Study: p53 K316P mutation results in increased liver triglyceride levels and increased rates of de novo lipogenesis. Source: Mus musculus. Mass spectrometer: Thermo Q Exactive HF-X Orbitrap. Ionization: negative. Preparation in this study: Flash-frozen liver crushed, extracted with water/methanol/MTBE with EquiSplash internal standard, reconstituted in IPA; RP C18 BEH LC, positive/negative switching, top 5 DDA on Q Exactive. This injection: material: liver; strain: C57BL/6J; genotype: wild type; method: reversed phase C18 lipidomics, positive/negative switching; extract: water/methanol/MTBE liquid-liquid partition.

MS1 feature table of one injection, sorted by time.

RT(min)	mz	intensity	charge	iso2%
13.86	751.5116	8.6e5	2	-
13.86	1373.9518	5.2e5	1	47
13.86	1202.8808	4.7e5	2	-
13.86	302.2203	2.9e5	-	-
13.86	463.0015	1.7e5	-	-
13.86	461.0048	1.6e5	-	-
13.86	323.0137	1.4e5	-	-
13.88	1489.9469	9.3e5	1	55
13.88	1551.9167	4.3e5	-	-
13.88	1152.3595	3.6e5	-	-
13.88	855.5982	2.5e5	-	-
13.88	1577.9308	2.4e5	-	-
13.88	435.0234	2.0e5	-	-
13.88	336.9908	1.6e5	-	-
13.88	559.0398	1.6e5	-	-
13.88	264.9909	1.5e5	-	-
13.88	247.0001	1.4e5	-	-
13.88	279.1640	1.2e5	-	-
13.90	1541.9675	1.3e6	1	60
13.90	1526.0084	1.3e6	1	58
13.90	1515.9586	1.2e6	1	56
13.90	1567.9832	1.0e6	1	40
13.90	1557.9431	4.4e5	1	-
13.90	1532.9357	3.8e5	1	-
13.90	321.2108	3.0e5	-	-
13.90	1583.9443	2.8e5	-	-
13.90	266.9868	2.7e5	-	-
13.90	1540.9617	1.9e5	-	-
13.90	1204.3877	1.8e5	2	-
13.90	499.0029	1.6e5	-	-
13.90	430.9953	1.5e5	-	-
13.90	551.0338	1.4e5	-	-
13.90	355.0003	1.2e5	-	-
13.90	424.9861	1.1e5	-	-
13.93	863.5479	4.3e5	-	-
13.93	750.7360	3.1e5	-	-
13.93	752.7156	3.0e5	1	-
13.93	1801.1259	2.7e5	-	-
13.93	455.0143	1.8e5	-	-
13.93	485.0051	1.5e5	-	-
13.95	1119.9046	3.1e5	-	-
13.95	435.0073	1.4e5	-	-
13.95	380.9976	1.3e5	-	-
13.95	348.9910	1.2e5	-	-
13.95	364.9851	8.9e4	-	-
13.97	468.9921	1.4e5	-	-
13.97	324.9911	1.3e5	-	-
13.97	328.9849	8.7e4	-	-
13.99	1466.0196	7.7e5	1	53
13.99	1439.9999	6.2e5	1	49
13.99	1413.9798	4.0e5	1	-
13.99	1461.9820	2.0e5	1	-
13.99	923.7360	1.9e5	-	-
13.99	395.0129	1.2e5	-	-
13.99	425.0044	1.2e5	-	-
13.99	549.0178	9.7e4	-	-
14.02	1093.8912	4.1e5	1	-
14.02	1388.9681	2.0e5	-	-
14.02	1487.9978	1.9e5	-	-
14.02	831.6614	1.8e5	-	-
14.02	1436.9677	1.6e5	-	-
14.02	719.4974	1.4e5	-	-
14.02	351.0074	1.2e5	-	-
14.02	419.0138	1.2e5	-	-
14.02	744.5555	1.1e5	-	-
14.02	417.0173	1.1e5	-	-
14.02	381.0179	1.1e5	-	-
14.02	477.0169	1.0e5	-	-
14.02	395.0332	7.5e4	-	-
14.04	732.5049	1.7e5	2	-
14.04	859.6940	1.7e5	-	-
14.04	367.0008	1.3e5	-	-
14.04	397.0105	1.2e5	-	-
14.04	434.9892	1.1e5	-	-
14.04	765.5261	1.1e5	-	-
14.04	471.0259	9.9e4	-	-
14.04	701.0241	8.8e4	-	-
14.06	1002.8525	4.5e5	1	-
14.06	736.4873	1.5e5	-	-
14.06	495.0464	1.1e5	-	-
14.06	257.0043	9.9e4	-	-
14.06	344.9975	8.8e4	-	-
14.08	925.7526	1.1e6	1	27
14.08	899.7365	9.8e5	1	30
14.08	387.1162	2.0e5	-	-
14.08	1079.8511	1.7e5	1	-
14.08	490.9955	1.4e5	-	-
14.08	458.9895	1.2e5	-	-
14.08	555.0080	1.2e5	-	-
14.08	325.0093	1.0e5	-	-
14.08	493.0496	9.7e4	-	-
14.11	341.1094	9.2e5	1	-
14.11	975.7669	2.0e5	-	-
14.11	535.5471	1.5e5	-	-
14.11	1185.8342	1.4e5	-	-
14.11	219.8454	1.2e5	-	-
14.11	375.0069	1.1e5	-	-
14.11	281.2490	1.1e5	-	-
14.11	243.1797	1.0e5	-	-
14.11	265.0102	7.5e4	-	-
